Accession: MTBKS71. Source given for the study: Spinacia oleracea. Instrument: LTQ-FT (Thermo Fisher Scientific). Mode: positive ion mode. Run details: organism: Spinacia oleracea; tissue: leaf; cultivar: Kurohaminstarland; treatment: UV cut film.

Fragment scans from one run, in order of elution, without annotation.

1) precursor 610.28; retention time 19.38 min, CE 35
Vs [over 50%]: 397.18; 448.22
S [20 to 50%]: 398.22; 449.20; 577.28
M [5 to 20%]: 195.06; 236.25; 365.19; 368.18; 436.20; 578.25
W [up to 5%]: 366.23

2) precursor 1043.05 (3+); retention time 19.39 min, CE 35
Vs [over 50%]: 988.97; 1002.94; 1009.06; 1012.53; 1018.01; 1018.73; 1370.61; 1482.81
S [20 to 50%]: 960.00; 983.70; 986.57; 987.40; 1000.08; 1005.43; 1006.32; 1022.38; 1473.95; 1483.75

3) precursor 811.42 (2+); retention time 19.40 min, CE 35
Vs [over 50%]: 680.04; 736.54
M [5 to 20%]: 665.78; 666.50; 680.99; 722.37; 722.98; 727.65; 737.33; 787.74; 788.37; 1065.34; 1066.36; 1164.46; 1165.46; 1221.47; 1222.49
W [up to 5%]: 793.16

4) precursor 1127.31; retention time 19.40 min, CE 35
Vs [over 50%]: 1068.63
S [20 to 50%]: 1067.92; 1108.60
M [5 to 20%]: 911.00; 996.36; 997.33; 1040.55; 1066.67; 1069.61; 1106.53
W [up to 5%]: 902.46; 951.78; 1024.63; 1065.73; 1098.63

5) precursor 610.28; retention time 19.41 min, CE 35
Vs [over 50%]: 397.21; 448.15
S [20 to 50%]: 398.23; 449.24; 577.20
M [5 to 20%]: 195.11; 236.15; 365.24; 368.11; 436.12; 578.26

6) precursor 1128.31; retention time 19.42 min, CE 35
Vs [over 50%]: 1069.49
M [5 to 20%]: 998.31; 1040.52; 1041.77; 1070.74; 1090.82; 1109.88; 1110.63
W [up to 5%]: 997.52

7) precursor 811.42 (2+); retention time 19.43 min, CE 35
Vs [over 50%]: 680.06; 736.55
S [20 to 50%]: 666.10; 737.42
M [5 to 20%]: 680.93; 722.73; 727.90; 787.73; 788.35; 793.15; 994.27; 1065.31; 1066.37; 1164.46; 1165.45; 1221.45; 1222.51
W [up to 5%]: 308.21

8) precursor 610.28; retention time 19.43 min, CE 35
Vs [over 50%]: 397.22; 448.22
S [20 to 50%]: 398.18; 449.27; 577.18
M [5 to 20%]: 195.21; 236.14; 365.16; 368.15; 436.13; 578.24
W [up to 5%]: 366.25

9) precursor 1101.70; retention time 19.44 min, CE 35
Vs [over 50%]: 665.28
S [20 to 50%]: 647.32; 1083.63
M [5 to 20%]: 339.06; 485.26; 486.20; 504.24; 607.34; 988.33; 1043.33
W [up to 5%]: 891.16; 892.23

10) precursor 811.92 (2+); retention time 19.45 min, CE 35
Vs [over 50%]: 736.97
S [20 to 50%]: 680.21; 680.95
M [5 to 20%]: 666.19; 666.94; 723.19; 737.88; 788.58; 794.04; 1066.44; 1164.43; 1165.45; 1166.45; 1222.55; 1223.56
W [up to 5%]: 1065.38

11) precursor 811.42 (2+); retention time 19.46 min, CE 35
Vs [over 50%]: 680.03; 736.24; 736.94
S [20 to 50%]: 666.49; 680.89; 722.65; 1164.46; 1165.50
M [5 to 20%]: 665.82; 727.75; 787.73; 788.42; 793.17; 1065.37; 1066.38; 1166.57; 1221.48; 1222.54

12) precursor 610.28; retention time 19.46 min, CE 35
Vs [over 50%]: 397.18; 448.19
S [20 to 50%]: 398.21; 449.27; 577.24
M [5 to 20%]: 195.12; 236.25; 365.17; 366.24; 368.18; 436.13; 578.34

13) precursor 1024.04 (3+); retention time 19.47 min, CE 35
Vs [over 50%]: 970.14; 999.06; 1003.37; 1009.53; 1341.65; 1342.73; 1400.00; 1455.02
S [20 to 50%]: 933.39; 964.09; 967.81; 968.41; 1001.30; 1006.68; 1286.66; 1399.04; 1423.83; 1454.01

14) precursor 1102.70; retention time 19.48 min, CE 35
Vs [over 50%]: 665.18; 666.21
S [20 to 50%]: 486.25; 647.30; 648.28; 1044.54; 1084.66
M [5 to 20%]: 339.20; 391.21; 485.17; 487.11; 599.37; 607.15; 608.28; 892.23; 893.21; 1043.89; 1084.00

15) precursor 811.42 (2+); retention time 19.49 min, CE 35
Vs [over 50%]: 680.06; 736.57
S [20 to 50%]: 666.13; 1164.41
M [5 to 20%]: 680.94; 722.39; 723.07; 727.63; 737.45; 788.08; 793.17; 1065.44; 1066.54; 1165.47; 1221.47; 1222.53

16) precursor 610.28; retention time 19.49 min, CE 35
Vs [over 50%]: 397.22; 448.17
S [20 to 50%]: 398.23; 449.31; 577.19
M [5 to 20%]: 195.08; 236.13; 365.24; 368.12; 436.02; 578.23
W [up to 5%]: 366.27; 434.22

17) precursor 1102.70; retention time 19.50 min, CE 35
Vs [over 50%]: 665.27; 666.34
S [20 to 50%]: 485.23; 647.21; 648.15; 1044.48; 1084.66
M [5 to 20%]: 339.16; 486.24; 487.26; 505.24; 607.24; 608.39; 835.39; 893.21; 971.21; 989.43; 1083.94

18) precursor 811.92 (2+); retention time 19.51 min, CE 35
Vs [over 50%]: 736.94
S [20 to 50%]: 680.20; 680.91
M [5 to 20%]: 666.15; 667.07; 722.77; 723.54; 737.85; 788.58; 794.11; 1066.38; 1164.44; 1165.49; 1166.49; 1222.46
W [up to 5%]: 793.41; 1221.59; 1223.48

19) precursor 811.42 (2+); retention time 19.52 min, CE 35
Vs [over 50%]: 680.06; 736.61
S [20 to 50%]: 666.13
M [5 to 20%]: 680.97; 722.31; 723.02; 727.59; 737.48; 788.29; 793.63; 994.40; 1065.38; 1066.36; 1164.46; 1165.48; 1221.49; 1222.48
W [up to 5%]: 1166.53

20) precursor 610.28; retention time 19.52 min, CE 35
Vs [over 50%]: 397.20; 448.19
S [20 to 50%]: 398.24; 449.29; 577.24
M [5 to 20%]: 195.15; 236.23; 365.16; 366.19; 368.15; 436.10; 578.33

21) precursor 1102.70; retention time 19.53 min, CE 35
Vs [over 50%]: 665.23; 666.19
S [20 to 50%]: 486.29; 648.22; 1044.29; 1084.46
M [5 to 20%]: 339.02; 391.23; 485.24; 607.23; 608.31; 647.26; 892.31; 893.37; 971.39
W [up to 5%]: 340.21; 487.23; 835.32

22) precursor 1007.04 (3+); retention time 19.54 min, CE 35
Vs [over 50%]: 952.13; 958.04; 963.16; 970.09; 975.89; 985.96; 988.95; 1325.52
S [20 to 50%]: 884.21; 920.86; 937.79; 957.27; 962.38; 982.44; 989.58; 1168.12; 1443.35; 1444.17

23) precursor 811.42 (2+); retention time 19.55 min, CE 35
Vs [over 50%]: 736.58
S [20 to 50%]: 666.06; 679.80; 680.46; 737.55
M [5 to 20%]: 666.91; 722.64; 727.66; 788.02; 793.09; 1065.44; 1066.45; 1164.44; 1165.45; 1221.47; 1222.44
W [up to 5%]: 793.96; 1166.45

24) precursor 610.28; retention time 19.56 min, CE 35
Vs [over 50%]: 397.24; 448.14
S [20 to 50%]: 195.15; 398.23; 449.26; 577.19
M [5 to 20%]: 236.13; 365.19; 366.22; 368.13; 436.09; 578.30
W [up to 5%]: 434.16

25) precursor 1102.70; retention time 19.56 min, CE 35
Vs [over 50%]: 665.24; 666.23; 1084.44
S [20 to 50%]: 485.22; 648.34; 1044.34
M [5 to 20%]: 339.20; 486.21; 487.40; 599.33; 607.12; 608.28; 647.21; 892.60; 893.48; 971.53; 989.60
W [up to 5%]: 1074.30

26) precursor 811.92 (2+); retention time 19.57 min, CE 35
Vs [over 50%]: 680.12; 680.84; 736.71; 737.39
S [20 to 50%]: 666.98; 789.05; 1165.53
M [5 to 20%]: 666.19; 681.46; 722.74; 723.47; 793.69; 1066.44; 1067.38; 1164.52; 1166.52; 1222.45; 1223.43

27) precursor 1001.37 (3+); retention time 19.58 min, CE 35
Vs [over 50%]: 951.87; 957.36; 970.92; 980.57; 983.93; 1317.47; 1318.24
S [20 to 50%]: 916.01; 921.67; 941.85; 945.36; 975.49; 976.49; 978.59; 1345.68; 1411.82; 1419.66; 1427.15

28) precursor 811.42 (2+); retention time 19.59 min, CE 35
Vs [over 50%]: 680.11; 736.56
M [5 to 20%]: 665.84; 666.66; 681.04; 722.64; 727.68; 737.46; 788.05; 793.07; 1065.40; 1066.42; 1164.42; 1165.48; 1221.55; 1222.51
W [up to 5%]: 723.55; 794.10

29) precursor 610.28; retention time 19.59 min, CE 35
Vs [over 50%]: 397.19; 448.19
S [20 to 50%]: 398.24; 449.19; 577.20
M [5 to 20%]: 195.19; 236.13; 365.24; 366.25; 368.21; 436.15; 578.20

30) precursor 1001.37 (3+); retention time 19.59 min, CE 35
Vs [over 50%]: 921.76; 951.53; 957.29; 978.18; 980.40; 983.98; 1309.40; 1317.68
S [20 to 50%]: 916.13; 930.78; 942.07; 945.62; 946.67; 970.43; 971.82; 977.49; 983.26; 1419.65

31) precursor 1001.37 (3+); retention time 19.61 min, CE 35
Vs [over 50%]: 921.82; 951.64; 957.37; 980.68; 983.93
S [20 to 50%]: 912.61; 940.11; 946.34; 958.15; 963.47; 970.83; 976.46; 978.40; 986.13; 1309.40; 1317.77; 1318.53; 1345.14

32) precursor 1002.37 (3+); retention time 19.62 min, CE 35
Vs [over 50%]: 922.03; 957.88; 980.90; 984.05; 1309.77; 1318.32
S [20 to 50%]: 946.11; 947.30; 948.42; 951.99; 970.96; 971.88; 977.65; 978.46; 984.84; 1319.33; 1419.45; 1435.99

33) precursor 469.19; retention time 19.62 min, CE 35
Vs [over 50%]: 451.17
S [20 to 50%]: 433.21; 450.41
M [5 to 20%]: 289.01; 306.95; 319.30; 330.34; 331.03; 414.72; 419.31; 432.54; 460.24
W [up to 5%]: 181.52; 413.68; 452.74

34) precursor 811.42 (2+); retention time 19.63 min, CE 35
Vs [over 50%]: 680.05; 736.56
S [20 to 50%]: 666.04
M [5 to 20%]: 680.97; 722.29; 723.03; 727.62; 737.44; 788.10; 793.67; 1065.44; 1066.43; 1164.43; 1165.41; 1221.46; 1222.48
W [up to 5%]: 994.32; 1166.51

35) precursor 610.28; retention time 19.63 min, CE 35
Vs [over 50%]: 397.19; 448.23
S [20 to 50%]: 577.20
M [5 to 20%]: 195.13; 236.13; 365.18; 366.18; 368.22; 398.21; 436.06; 449.29; 578.30

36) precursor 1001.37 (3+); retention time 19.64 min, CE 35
Vs [over 50%]: 921.91; 945.96; 951.55; 957.67; 980.54; 983.88; 1435.87
S [20 to 50%]: 910.13; 934.06; 942.45; 948.65; 970.80; 976.48; 977.75; 1300.44; 1309.63; 1317.99; 1371.70

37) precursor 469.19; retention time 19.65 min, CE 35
Vs [over 50%]: 450.94
S [20 to 50%]: 433.21; 450.04
M [5 to 20%]: 307.11; 331.01; 376.66; 396.16; 432.51; 444.67; 455.24
W [up to 5%]: 306.11; 431.08; 440.11

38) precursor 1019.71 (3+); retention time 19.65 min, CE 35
Vs [over 50%]: 975.74; 998.98
S [20 to 50%]: 940.19; 959.30; 963.81; 964.93; 966.04; 969.37; 970.23; 975.14; 988.61; 994.49; 998.19; 1002.14; 1345.12; 1462.75
M [5 to 20%]: 915.08; 1447.23

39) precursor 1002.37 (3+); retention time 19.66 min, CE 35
Vs [over 50%]: 951.87; 957.83; 983.94
S [20 to 50%]: 910.29; 916.32; 921.98; 940.00; 945.96; 947.15; 970.88; 974.79; 978.48; 980.75; 984.69; 1309.43; 1318.34
M [5 to 20%]: 923.00; 1319.35

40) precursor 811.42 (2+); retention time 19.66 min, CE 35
Vs [over 50%]: 736.54
S [20 to 50%]: 666.09; 679.77; 680.56
M [5 to 20%]: 722.30; 723.04; 737.47; 788.07; 793.03; 793.93; 1065.41; 1066.45; 1164.47; 1165.49; 1221.37; 1222.43
W [up to 5%]: 666.97; 1166.55

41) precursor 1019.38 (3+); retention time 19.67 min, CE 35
Vs [over 50%]: 969.63; 975.67; 998.50
S [20 to 50%]: 934.20; 940.02; 960.43; 963.87; 965.53; 966.39; 970.29; 992.62; 995.98; 999.17; 1001.14; 1002.10; 1336.86; 1345.12
M [5 to 20%]: 971.07

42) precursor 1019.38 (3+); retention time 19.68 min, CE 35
Vs [over 50%]: 964.89; 969.65; 975.52; 998.43
S [20 to 50%]: 933.57; 937.92; 939.74; 959.48; 963.59; 978.97; 990.18; 994.43; 995.82; 999.03; 1001.68; 1336.61; 1344.73; 1345.48

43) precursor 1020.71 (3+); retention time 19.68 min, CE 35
Vs [over 50%]: 970.35; 975.94; 999.06
S [20 to 50%]: 940.30; 955.26; 959.69; 961.03; 964.58; 965.62; 966.67; 971.16; 989.03; 1002.66; 1337.09; 1345.23; 1346.16; 1448.18; 1463.30

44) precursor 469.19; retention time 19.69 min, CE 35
Vs [over 50%]: 450.21; 451.25
M [5 to 20%]: 312.21; 328.97; 330.22

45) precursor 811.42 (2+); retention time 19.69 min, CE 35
Vs [over 50%]: 736.58
S [20 to 50%]: 666.13; 679.74; 680.44; 737.40
M [5 to 20%]: 722.37; 723.00; 728.40; 787.77; 788.42; 793.18; 1065.51; 1066.39; 1164.42; 1165.44; 1166.41; 1221.47; 1222.49

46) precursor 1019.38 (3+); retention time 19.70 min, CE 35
Vs [over 50%]: 939.90; 975.43; 976.13; 998.72; 1344.94
S [20 to 50%]: 959.17; 960.19; 963.70; 964.58; 965.65; 969.66; 970.28; 988.84; 994.55; 1001.96; 1438.60; 1447.12; 1462.66

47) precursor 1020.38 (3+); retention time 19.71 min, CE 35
Vs [over 50%]: 940.11; 964.11; 969.69; 970.53; 975.62; 976.38; 989.11; 999.02; 1002.17
S [20 to 50%]: 958.41; 965.07; 966.21; 994.90; 995.93; 1336.43; 1345.04; 1346.13; 1447.54

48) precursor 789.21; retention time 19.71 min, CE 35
Vs [over 50%]: 333.11
M [5 to 20%]: 318.07; 375.11; 494.91; 627.02
W [up to 5%]: 465.11; 657.03

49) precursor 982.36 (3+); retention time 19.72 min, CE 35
Vs [over 50%]: 902.79; 951.89; 957.76; 965.00
S [20 to 50%]: 897.03; 922.22; 942.73; 945.14; 945.90; 947.78; 957.07; 958.92; 961.44; 967.41; 1281.09; 1289.16; 1289.96; 1382.91

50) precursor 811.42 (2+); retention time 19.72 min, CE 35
Vs [over 50%]: 680.08; 736.56
S [20 to 50%]: 666.05
M [5 to 20%]: 681.04; 722.37; 723.05; 727.73; 737.43; 788.08; 793.10; 1065.36; 1066.32; 1164.39; 1165.45; 1221.42; 1222.50
W [up to 5%]: 794.01; 994.34

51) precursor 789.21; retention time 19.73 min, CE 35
Vs [over 50%]: 333.02
M [5 to 20%]: 318.12; 375.15; 465.08; 495.10; 656.78
W [up to 5%]: 317.22

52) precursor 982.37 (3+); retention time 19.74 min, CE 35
Vs [over 50%]: 902.65; 942.78; 945.64; 951.71; 957.93; 961.46; 962.29; 965.05; 1289.75
S [20 to 50%]: 922.23; 946.56; 947.87; 956.31; 957.08; 958.99; 959.66; 1382.56; 1391.24

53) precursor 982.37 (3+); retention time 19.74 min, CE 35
Vs [over 50%]: 951.44; 957.32; 961.78; 964.80
S [20 to 50%]: 896.96; 902.37; 921.62; 927.68; 932.88; 944.15; 946.00; 948.25; 952.52; 961.09; 1280.66; 1289.17; 1289.92; 1391.59

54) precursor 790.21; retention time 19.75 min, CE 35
Vs [over 50%]: 333.07
M [5 to 20%]: 318.05; 375.11; 464.97; 495.08; 626.97; 656.76

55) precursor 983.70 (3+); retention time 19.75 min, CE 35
Vs [over 50%]: 952.19; 958.08; 965.47
S [20 to 50%]: 897.38; 903.13; 928.92; 942.78; 945.72; 946.35; 948.80; 953.67; 958.98; 959.95; 961.93; 964.81; 1281.53; 1290.11; 1392.53

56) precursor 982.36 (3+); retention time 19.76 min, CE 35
Vs [over 50%]: 897.03; 902.78; 957.38; 961.48; 964.95
S [20 to 50%]: 922.27; 927.97; 945.65; 948.14; 951.48; 955.82; 958.39; 959.05; 967.39; 1281.04; 1289.63; 1382.89; 1391.17

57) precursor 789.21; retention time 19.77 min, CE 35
Vs [over 50%]: 333.09
M [5 to 20%]: 317.16; 318.16; 375.17; 465.05; 494.99; 656.93
W [up to 5%]: 573.34; 627.05

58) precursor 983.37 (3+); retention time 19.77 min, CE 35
Vs [over 50%]: 946.25; 957.67; 959.18; 961.65; 964.78
S [20 to 50%]: 897.17; 903.02; 922.67; 939.15; 951.80; 952.49; 965.56; 967.85; 1289.67; 1391.76
M [5 to 20%]: 947.50; 948.60; 1290.52

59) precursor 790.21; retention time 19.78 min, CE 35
Vs [over 50%]: 333.16
M [5 to 20%]: 318.15; 375.12; 465.09; 495.03; 627.09; 656.92

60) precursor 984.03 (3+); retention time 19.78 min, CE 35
Vs [over 50%]: 952.53; 958.31; 962.49; 965.80
S [20 to 50%]: 891.91; 897.71; 903.58; 923.28; 929.37; 947.10; 956.41; 957.21; 959.61; 968.16; 1282.53; 1290.36; 1291.17; 1392.67

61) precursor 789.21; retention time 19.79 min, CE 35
Vs [over 50%]: 333.07
S [20 to 50%]: 318.03
M [5 to 20%]: 375.03; 465.08; 494.91; 626.98; 656.82

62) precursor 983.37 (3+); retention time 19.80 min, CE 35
Vs [over 50%]: 965.23
S [20 to 50%]: 896.88; 903.29; 928.41; 942.99; 945.90; 951.72; 952.41; 956.01; 957.40; 958.12; 959.31; 961.68; 962.42; 967.19; 1272.24; 1289.64; 1391.65

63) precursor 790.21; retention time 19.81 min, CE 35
Vs [over 50%]: 333.05; 334.03
M [5 to 20%]: 318.25; 319.10; 375.07; 376.03; 466.22; 496.10; 573.47; 574.27; 595.07; 618.40; 627.82; 656.95; 657.80; 751.43; 757.16; 771.79

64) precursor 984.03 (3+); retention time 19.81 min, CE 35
Vs [over 50%]: 903.64; 952.35; 958.43; 959.82; 962.45; 965.80; 1290.71
S [20 to 50%]: 898.06; 928.73; 943.17; 946.54; 948.66; 953.03; 957.08; 968.06; 1384.58; 1392.56; 1401.45

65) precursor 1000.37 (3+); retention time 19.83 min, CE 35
Vs [over 50%]: 969.55; 975.53; 979.76; 983.23
S [20 to 50%]: 920.86; 951.73; 956.74; 960.21; 960.86; 963.52; 966.18; 976.61; 1307.77; 1316.72; 1418.77
M [5 to 20%]: 909.13; 945.32; 1380.89

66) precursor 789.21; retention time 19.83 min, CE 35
Vs [over 50%]: 333.15
M [5 to 20%]: 318.14; 375.07; 465.02; 494.91; 770.62
W [up to 5%]: 612.29; 758.05; 772.35

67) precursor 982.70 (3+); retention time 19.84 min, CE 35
Vs [over 50%]: 957.44; 964.64
S [20 to 50%]: 896.84; 902.74; 922.90; 927.92; 933.01; 942.48; 948.10; 951.52; 958.62; 960.88; 961.58; 1280.91; 1289.16; 1289.83
M [5 to 20%]: 921.86; 959.45

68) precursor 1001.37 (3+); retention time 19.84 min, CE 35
Vs [over 50%]: 964.27; 969.71; 975.78
S [20 to 50%]: 920.91; 946.32; 951.35; 960.32; 961.17; 966.35; 970.38; 975.17; 976.40; 979.57; 980.37; 983.24; 985.22; 1317.32; 1418.66

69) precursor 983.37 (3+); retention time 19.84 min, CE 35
Vs [over 50%]: 902.93; 928.27; 946.21; 951.78; 952.47; 957.98; 961.89; 964.53; 965.31; 1281.10; 1289.84
S [20 to 50%]: 933.37; 939.96; 956.30; 957.34; 967.79; 1391.74; 1392.79

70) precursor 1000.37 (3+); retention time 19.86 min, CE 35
Vs [over 50%]: 969.80; 975.55; 979.40; 1316.62
S [20 to 50%]: 920.80; 940.16; 945.93; 960.53; 965.97; 980.07; 983.11; 985.29
M [5 to 20%]: 914.94; 962.84; 963.89; 976.65; 982.47; 1419.17

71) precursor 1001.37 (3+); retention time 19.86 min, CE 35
Vs [over 50%]: 975.85
S [20 to 50%]: 921.05; 934.93; 964.26; 966.35; 967.16; 969.91; 979.63; 980.30; 983.06; 1316.63; 1419.23
M [5 to 20%]: 940.15; 951.83; 958.13; 969.25; 970.82; 1308.30

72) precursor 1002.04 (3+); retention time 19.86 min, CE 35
Vs [over 50%]: 970.63; 976.45
S [20 to 50%]: 947.12; 964.52; 965.17; 980.26; 981.09; 1317.56
M [5 to 20%]: 909.95; 921.59; 941.00; 952.55; 961.55; 974.65; 983.39; 984.13; 986.09; 1419.76

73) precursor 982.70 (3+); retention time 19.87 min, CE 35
Vs [over 50%]: 927.65; 942.12; 945.63; 957.49; 961.69; 964.42; 965.06; 966.85; 1280.95; 1288.54; 1391.69
S [20 to 50%]: 902.22; 916.40; 951.85; 960.94; 1280.08; 1289.96; 1382.83

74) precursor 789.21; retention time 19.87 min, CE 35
Vs [over 50%]: 769.37; 770.97
S [20 to 50%]: 317.18; 462.58; 550.48; 567.22; 606.08; 612.16; 641.30; 644.99; 666.09; 722.15; 728.35
M [5 to 20%]: 285.32; 543.42; 702.33; 745.89; 760.99
